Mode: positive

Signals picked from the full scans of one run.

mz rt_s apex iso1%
504.449 881 2.6e1 -
535.490 881 1.4e1 -
428.412 881 1.1e1 -
101.072 881 3.2e1 -
313.906 881 1.1e1 -
577.549 881 1.1e1 -
592.577 882 3.2e1 -
659.281 882 2.9e1 -
142.988 882 2.8e1 -
100.010 882 2.0e1 -
355.277 882 1.8e1 -
481.452 882 1.8e1 -
537.508 882 1.4e1 -
681.599 882 1.1e1 -
594.596 882 2.8e1 -
115.966 882 2.4e1 -
284.912 882 2.2e1 -
605.571 882 1.7e1 -
533.467 882 1.1e1 -
666.654 882 1.0e1 -
494.461 883 4.9e1 -
186.982 883 4.0e1 -
608.589 883 2.8e1 -
399.309 883 1.4e1 -
560.517 883 2.9e1 -
544.479 883 1.9e1 -
114.010 883 1.6e1 -
569.579 883 1.1e1 -
506.244 884 3.3e1 -
688.679 884 1.3e1 -
550.516 884 4.1e1 -
510.498 884 3.9e1 -
538.517 884 3.3e1 -
284.907 884 2.0e1 -
537.194 884 1.2e1 -
576.547 885 3.5e1 -
480.444 885 3.4e1 -
619.585 885 1.6e1 -
660.634 885 1.3e1 -
486.496 885 1.1e1 -
140.993 886 5.8e1 -
548.503 886 3.6e1 -
454.436 886 2.5e1 -
521.483 886 2.5e1 -
453.785 886 1.9e1 -
509.484 886 1.9e1 -
469.443 886 1.3e1 -
550.528 886 4.7e1 -
466.430 886 2.5e1 -
490.433 886 2.2e1 -
579.554 886 2.1e1 -
138.979 886 2.0e1 -
558.491 886 1.8e1 -
609.592 886 1.8e1 -
611.620 886 1.3e1 -
311.257 887 4.7e1 -
606.581 887 3.7e1 -
518.471 887 3.1e1 -
574.530 887 2.6e1 -
466.251 887 3.3e1 -
620.607 887 3.2e1 -
530.454 887 2.0e1 -
674.647 887 1.9e1 -
483.460 887 1.7e1 -
547.491 887 1.4e1 -
125.966 887 1.1e1 -
680.659 887 1.0e1 -
676.652 888 1.9e1 -
552.535 888 3.7e1 -
562.535 888 3.6e1 -
145.954 888 3.3e1 -
512.506 888 2.5e1 -
600.544 888 1.8e1 -
507.456 888 1.5e1 -
551.525 888 1.3e1 -
625.604 888 1.2e1 -
619.590 889 1.9e1 -
535.499 889 1.6e1 -
101.005 889 1.5e1 -
469.452 889 1.4e1 -
522.495 889 4.5e1 -
538.525 889 4.1e1 -
566.564 889 3.9e1 -
592.577 889 3.3e1 -
618.580 889 2.9e1 -
504.447 889 2.8e1 -
616.570 889 2.5e1 -
572.510 889 2.3e1 -
484.484 889 2.2e1 -
637.646 889 1.9e1 -
117.955 889 1.1e1 -
480.455 890 3.8e1 -
596.590 890 3.5e1 -
650.648 890 3.0e1 -
622.610 890 3.0e1 -
604.578 890 2.8e1 -
442.424 890 1.5e1 -
223.988 890 4.7e1 -
578.554 890 4.2e1 -
468.443 890 3.5e1 -
608.607 890 3.4e1 -
497.474 890 2.0e1 -
241.882 890 1.8e1 -
487.361 890 1.4e1 -
534.501 891 4.1e1 -
566.552 891 4.1e1 -
580.570 891 3.6e1 -
664.655 891 2.1e1 -
577.534 891 1.8e1 -
688.668 891 1.5e1 -
282.280 891 3.3e1 -
466.442 891 2.4e1 -
597.593 891 1.5e1 -
677.670 891 1.1e1 -
539.188 892 3.8e1 -
282.275 892 3.6e1 -
595.592 892 2.5e1 -
453.781 892 2.0e1 -
541.540 892 1.3e1 -
546.494 892 4.2e1 -
632.594 892 4.1e1 -
646.614 892 2.4e1 -
440.428 892 2.3e1 -
582.577 893 2.8e1 -
563.532 893 2.4e1 -
607.600 893 1.8e1 -
113.962 893 1.5e1 -
607.147 893 1.1e1 -
689.660 893 1.1e1 -
494.466 893 5.0e1 -
564.537 893 4.1e1 -
634.623 893 3.2e1 -
526.528 893 3.0e1 -
101.504 893 2.2e1 -
476.410 893 1.6e1 -
532.485 894 4.6e1 -
618.575 894 3.4e1 -
662.652 894 2.6e1 -
572.522 894 2.6e1 -
313.263 894 2.4e1 -
137.966 894 1.8e1 -
560.515 894 3.7e1 -
518.463 894 3.6e1 -
544.480 894 2.6e1 -
547.495 894 2.0e1 -
617.553 894 1.6e1 -
594.590 895 4.9e1 -
620.605 895 4.0e1 -
616.578 895 2.9e1 -
523.495 895 2.7e1 -
593.572 895 2.0e1 -
581.577 895 2.0e1 -
559.510 895 1.8e1 -
185.986 895 1.2e1 -
688.651 896 2.3e1 -
509.489 896 2.2e1 -
638.638 896 2.1e1 -
481.455 896 2.0e1 -
454.435 896 1.9e1 -
601.542 896 1.5e1 -
612.531 896 1.4e1 -
691.456 896 1.2e1 -
534.489 896 5.2e1 -
533.488 896 2.4e1 -
686.646 896 2.3e1 -
355.273 896 1.3e1 -
524.511 897 4.8e1 -
492.453 897 4.7e1 -
506.457 897 3.8e1 -
530.460 897 3.0e1 -
664.667 897 2.3e1 -
448.244 897 2.3e1 -
563.526 897 2.0e1 -
672.638 897 2.0e1 -
472.480 897 1.2e1 -
223.985 897 5.6e1 -
540.541 897 4.5e1 -
494.461 897 4.4e1 -
144.983 897 3.7e1 -
311.258 897 3.4e1 -
110.015 897 2.0e1 -
494.812 897 1.4e1 -
611.510 897 1.0e1 -
510.500 898 6.7e1 -
604.573 898 4.5e1 -
511.493 898 3.1e1 -
646.622 898 2.8e1 -
567.549 898 2.0e1 -
607.584 898 1.9e1 -
117.961 898 1.7e1 -
514.533 898 1.7e1 -
484.484 898 3.3e1 -
630.586 898 3.0e1 -
470.455 898 2.6e1 -
527.224 898 2.6e1 -
256.919 898 1.9e1 -
141.984 899 5.9e1 -
506.466 899 5.0e1 -
610.608 899 3.7e1 -
558.498 899 3.2e1 -
565.552 899 2.7e1 -
628.575 899 2.4e1 -
521.490 899 2.4e1 -
637.630 899 2.1e1 -
590.561 899 4.8e1 -
508.475 900 5.9e1 49
520.478 900 5.3e1 -
610.620 900 3.0e1 -
157.081 900 2.8e1 -
101.010 900 2.3e1 -
495.466 900 2.2e1 -
167.983 900 1.3e1 -
457.333 900 1.2e1 -
619.588 900 2.2e1 -
649.632 900 2.2e1 -
154.968 900 1.0e1 -
592.567 901 6.2e1 -
115.964 901 4.7e1 -
554.546 901 4.3e1 -
271.096 901 1.3e1 -
103.955 901 1.3e1 -
582.581 901 3.8e1 -
537.512 901 3.7e1 -
633.610 901 2.9e1 -
563.528 901 2.9e1 -
644.599 901 2.8e1 -
579.554 901 2.6e1 -
631.598 901 1.6e1 -
501.361 901 1.6e1 -
716.678 901 1.3e1 -
660.642 902 3.8e1 -
468.449 902 3.6e1 -
530.468 902 2.4e1 -
466.430 902 2.3e1 -
313.909 902 2.3e1 -
456.442 902 1.8e1 -
113.962 902 1.4e1 -
143.064 902 1.1e1 -
115.966 902 4.5e1 -
138.978 902 4.0e1 -
639.641 902 1.4e1 -
709.689 902 1.1e1 -
494.469 903 5.6e1 -
578.550 903 4.9e1 -
492.449 903 3.6e1 -
656.594 903 1.7e1 -
668.591 903 1.3e1 -
565.542 903 3.5e1 -
623.615 903 2.5e1 -
686.635 903 2.0e1 -
167.989 903 1.8e1 -
183.962 903 1.7e1 -
520.483 904 4.9e1 -
513.514 904 2.2e1 -
117.958 904 2.1e1 -
516.435 904 1.8e1 -
154.967 904 1.3e1 -
447.243 904 7.2e1 -
534.487 904 5.5e1 -
532.483 904 4.4e1 -
539.176 904 4.2e1 -
610.608 904 3.7e1 -
114.016 904 2.5e1 -
581.582 904 2.4e1 -
501.378 904 1.3e1 -
145.954 905 5.1e1 -
618.588 905 4.3e1 -
596.603 905 4.1e1 -
558.489 905 3.1e1 -
544.482 905 2.9e1 -
504.450 905 2.5e1 -
652.671 905 2.3e1 -
625.633 905 2.3e1 -
651.642 905 2.2e1 -
110.020 905 2.1e1 -
603.393 905 1.9e1 -
113.514 905 1.8e1 -
158.963 905 1.6e1 -
485.477 905 1.6e1 -
399.310 905 1.1e1 -
650.649 905 4.0e1 -
311.256 905 3.0e1 -
598.609 905 2.7e1 -
670.611 905 2.6e1 -
313.895 905 2.4e1 -
589.544 905 2.2e1 -
507.472 905 2.1e1 -
569.565 905 1.9e1 -
566.560 906 6.1e1 -
580.573 906 5.0e1 -
546.502 906 4.8e1 -
616.563 906 3.9e1 -
141.955 906 3.3e1 -
647.612 906 2.6e1 -
442.437 906 1.9e1 -
690.664 906 1.9e1 -
241.886 906 1.6e1 -
629.580 906 1.4e1 -
494.795 906 1.2e1 -
712.646 906 1.2e1 -
510.495 906 7.1e1 -
552.541 906 6.5e1 57
520.476 906 5.9e1 -
591.563 906 2.7e1 -
100.954 906 2.3e1 -
500.503 906 2.1e1 -
472.478 906 1.4e1 -
102.505 906 1.4e1 -
517.446 906 1.3e1 -
738.681 906 1.1e1 -
142.991 907 4.8e1 -
484.478 907 4.7e1 -
632.603 907 4.4e1 -
523.492 907 3.0e1 -
659.617 907 2.3e1 -
609.599 907 2.1e1 -
125.971 907 1.3e1 -
606.580 907 5.3e1 -
644.603 907 3.5e1 -
679.659 907 1.8e1 -
494.463 908 5.4e1 -
586.524 908 4.2e1 -
639.649 908 1.9e1 -
572.507 908 3.2e1 -
614.550 908 2.8e1 -
508.472 909 6.6e1 -
597.602 909 2.0e1 -
462.393 909 1.2e1 -
594.592 909 6.1e1 -
549.521 909 3.7e1 -
666.653 909 2.9e1 -
677.637 909 1.6e1 -
240.894 909 1.1e1 -
531.379 909 1.0e1 -
621.600 910 3.9e1 -
537.517 910 3.5e1 -
518.461 910 3.4e1 -
497.486 910 2.7e1 -
587.521 910 1.9e1 -
705.686 910 1.2e1 -
100.010 910 7.0e1 -
243.880 910 6.6e1 -
480.450 910 4.2e1 -
525.514 910 2.6e1 -
483.460 910 2.3e1 -
512.513 911 5.3e1 -
101.008 911 3.6e1 -
535.495 911 3.1e1 -
672.635 911 2.8e1 -
114.013 911 2.7e1 -
690.689 911 2.5e1 -
493.463 911 1.9e1 -
115.964 911 6.4e1 -
447.244 911 5.8e1 -
520.484 911 5.6e1 -
622.610 911 5.5e1 -
506.255 911 4.4e1 -
521.478 911 3.1e1 -
700.670 911 2.3e1 -
158.956 911 1.4e1 -
178.985 911 1.2e1 -
720.728 911 1.0e1 -
566.549 912 6.5e1 -
223.987 912 6.4e1 -
507.257 912 6.1e1 -
447.249 912 5.9e1 -
596.594 912 5.1e1 -
165.991 912 4.8e1 -
101.507 912 4.3e1 -
591.549 912 3.3e1 -
530.453 912 3.0e1 -
570.595 912 2.7e1 -
633.616 912 2.6e1 -
519.469 912 2.0e1 -
654.583 912 1.9e1 -
668.628 912 1.8e1 -
456.445 912 1.8e1 -
682.617 912 1.6e1 -
185.985 912 1.0e1 -
588.540 912 6.2e1 -
471.326 912 4.3e1 -
635.618 912 3.7e1 -
575.520 912 3.1e1 -
678.686 912 2.5e1 -
661.645 912 2.3e1 -
594.580 913 6.5e1 50
539.534 913 4.3e1 -
593.572 913 3.9e1 -
638.654 913 3.6e1 -
664.654 913 3.5e1 -
686.649 913 2.5e1 -
495.470 913 2.2e1 -
643.586 913 2.1e1 -
113.519 913 1.5e1 -
699.644 913 1.4e1 -
443.326 913 1.4e1 -
188.971 913 1.2e1 -
522.493 913 6.8e1 -
630.585 913 4.2e1 -
525.506 913 3.9e1 -
